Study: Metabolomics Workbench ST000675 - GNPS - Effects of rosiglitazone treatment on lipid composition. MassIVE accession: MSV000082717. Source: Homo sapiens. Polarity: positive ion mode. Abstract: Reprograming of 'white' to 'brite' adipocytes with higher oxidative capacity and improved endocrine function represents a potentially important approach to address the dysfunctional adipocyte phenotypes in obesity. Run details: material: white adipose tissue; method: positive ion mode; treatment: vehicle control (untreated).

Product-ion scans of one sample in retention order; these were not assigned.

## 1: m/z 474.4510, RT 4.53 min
WEAK (up to 15%) at m/z 147.0208 / 362.0986.
STRONG (over 15%) at m/z 417.1593 / 418.1627.

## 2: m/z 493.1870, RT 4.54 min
WEAK (up to 15%) at m/z 131.0455 / 147.0228 / 161.0923 / 223.0424 / 368.8648.
STRONG (over 15%) at m/z 159.0778 / 223.0548 / 493.1884.

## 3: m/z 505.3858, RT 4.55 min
WEAK (up to 15%) at m/z 163.0724 / 177.0861 / 273.2187 / 403.3580 / 417.3675 / 417.3960 / 445.3951.
STRONG (over 15%) at m/z 399.3689 / 427.3567 / 445.3534 / 505.3878.

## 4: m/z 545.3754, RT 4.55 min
WEAK (up to 15%) at m/z 485.3307 / 485.3613.
STRONG (over 15%) at m/z 445.3743 / 527.3695.

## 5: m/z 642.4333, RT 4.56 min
WEAK (up to 15%) at m/z 119.0845 / 369.2173 / 456.1356 / 467.3788 / 513.1939 / 568.2493 / 568.2693 / 569.2622.
STRONG (over 15%) at m/z 625.3201 / 625.4095 / 642.4279.

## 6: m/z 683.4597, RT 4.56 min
WEAK (up to 15%) at m/z 337.1825 / 455.1219 / 510.1846 / 566.2517.
STRONG (over 15%) at m/z 511.1861 / 567.2506 / 622.3123 / 623.3142.

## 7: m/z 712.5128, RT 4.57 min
WEAK (up to 15%) at m/z 89.1173 / 90.1207 / 365.2354 / 677.4452.
STRONG (over 15%) at m/z 88.1135 / 621.3153 / 643.2985 / 644.3137 / 694.3513 / 712.5144.

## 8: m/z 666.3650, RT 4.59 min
WEAK (up to 15%) at m/z 509.1846 / 565.2444.
STRONG (over 15%) at m/z 621.3093 / 666.3669.

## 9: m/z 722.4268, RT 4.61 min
WEAK (up to 15%) at m/z 509.1833 / 565.2473.
STRONG (over 15%) at m/z 102.1288 / 621.3094 / 722.4219.

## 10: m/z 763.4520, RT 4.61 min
WEAK (up to 15%) at m/z 703.3016.
STRONG (over 15%) at m/z 143.1543 / 763.4543.

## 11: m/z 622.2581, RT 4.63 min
WEAK (up to 15%) at m/z 215.1420 / 224.0555 / 271.2046 / 272.2086 / 280.1170 / 335.1766 / 397.0595 / 398.0617 / 434.1590.
STRONG (over 15%) at m/z 223.0517 / 279.1145 / 336.1798 / 453.1243 / 454.1265 / 509.1837 / 510.1884 / 565.2450 / 566.2499.

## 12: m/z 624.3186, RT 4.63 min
WEAK (up to 15%) at m/z 223.0531 / 224.0557 / 225.0572 / 272.2079 / 279.1161 / 280.1184 / 336.1812 / 338.1862 / 436.1571 / 454.1277 / 455.1284 / 456.1325 / 510.1874 / 511.1924 / 567.2498.
STRONG (over 15%) at m/z 512.1907 / 568.2581 / 624.3177.

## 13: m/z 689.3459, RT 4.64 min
WEAK (up to 15%) at m/z 69.0458 / 621.3051 / 647.3329.
STRONG (over 15%) at m/z 629.3227 / 689.3438.

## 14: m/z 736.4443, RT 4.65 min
WEAK (up to 15%) at m/z 621.3055 / 623.3077 / 701.4822.
STRONG (over 15%) at m/z 116.1434 / 736.4387.

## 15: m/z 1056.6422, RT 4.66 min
WEAK (up to 15%) at m/z 509.1858 / 565.2443 / 666.3672.
STRONG (over 15%) at m/z 621.3079 / 638.3369 / 1056.6433.

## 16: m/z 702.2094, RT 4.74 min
WEAK (up to 15%) at m/z 147.0636 / 184.0721 / 207.0381 / 223.0636 / 267.0002 / 281.0507 / 297.0794 / 503.0950 / 643.2860 / 644.2852 / 667.1609 / 667.2122.
STRONG (over 15%) at m/z 341.0181 / 355.0710 / 371.1024 / 429.0894 / 445.1164 / 702.2115.

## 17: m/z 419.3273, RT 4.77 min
WEAK (up to 15%) at m/z 57.0732 / 85.1031 / 167.0339.
STRONG (over 15%) at m/z 71.0882 / 127.1493 / 149.0237 / 275.1645 / 293.1765.

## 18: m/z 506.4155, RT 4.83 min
WEAK (up to 15%) at m/z 151.0760 / 193.1268 / 221.1544 / 264.2030 / 320.2254 / 376.3003 / 390.3057 / 399.1246 / 417.3862 / 488.3730.
STRONG (over 15%) at m/z 88.1138 / 292.2346 / 386.3560 / 400.3674 / 404.3586 / 418.3787 / 428.3569 / 446.3693.

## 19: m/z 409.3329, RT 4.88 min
WEAK (up to 15%) at m/z 177.0893 / 187.1075.
STRONG (over 15%) at m/z 147.1148 / 149.0210 / 150.0207 / 150.0308 / 151.0771 / 165.0869 / 191.1071 / 209.1167 / 392.2824 / 392.3160.

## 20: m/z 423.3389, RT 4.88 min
WEAK (up to 15%) at m/z 177.0959 / 405.3277.
STRONG (over 15%) at m/z 165.0887 / 177.0856 / 269.1562 / 423.3352.

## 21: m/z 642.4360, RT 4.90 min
WEAK (up to 15%) at m/z 105.0687 / 313.2802 / 568.2619 / 589.4863 / 607.4946 / 625.3680.
STRONG (over 15%) at m/z 625.3186 / 625.4106 / 642.4406.

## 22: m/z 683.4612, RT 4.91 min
WEAK (up to 15%) at m/z 59.0698 / 383.2403 / 409.2550 / 409.2770 / 504.1294 / 566.2466 / 567.2278 / 620.5212 / 622.2927.
STRONG (over 15%) at m/z 410.2641 / 511.1860 / 623.3084 / 623.3483 / 683.4518.

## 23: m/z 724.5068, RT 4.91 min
WEAK (up to 15%) at m/z 102.1271 / 335.2553.
STRONG (over 15%) at m/z 683.2151 / 724.4980.

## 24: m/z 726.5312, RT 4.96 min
WEAK (up to 15%) at m/z 74.0999 / 184.0709 / 184.0800 / 262.9799 / 483.3250 / 644.2739 / 644.3092 / 666.3807 / 695.2512 / 709.5005.
STRONG (over 15%) at m/z 685.2418 / 726.5204.

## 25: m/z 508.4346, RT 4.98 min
STRONG (over 15%) at m/z 118.1229 / 445.3684 / 463.3879.

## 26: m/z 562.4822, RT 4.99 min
WEAK (up to 15%) at m/z 83.0867 / 88.1192 / 118.0750 / 294.2785 / 295.2811 / 296.2745 / 398.3382 / 502.3771 / 527.3582.
STRONG (over 15%) at m/z 100.1135 / 389.0508 / 399.3449 / 400.3441 / 467.0936 / 502.3287 / 502.3998 / 544.3189 / 562.4789.

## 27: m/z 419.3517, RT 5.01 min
WEAK (up to 15%) at m/z 57.0705 / 71.0886 / 121.0298 / 127.1487.
STRONG (over 15%) at m/z 149.0229 / 153.0543 / 275.1643 / 419.3483.

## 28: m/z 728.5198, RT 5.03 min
WEAK (up to 15%) at m/z 643.2806 / 643.3146.
STRONG (over 15%) at m/z 184.0743 / 728.5154.

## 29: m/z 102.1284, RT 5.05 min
WEAK (up to 15%) at m/z 58.0685 / 60.0845 / 74.0970.
STRONG (over 15%) at m/z 60.0481 / 102.1296.

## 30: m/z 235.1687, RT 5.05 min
WEAK (up to 15%) at m/z 57.0721.
STRONG (over 15%) at m/z 179.1052 / 235.1660.
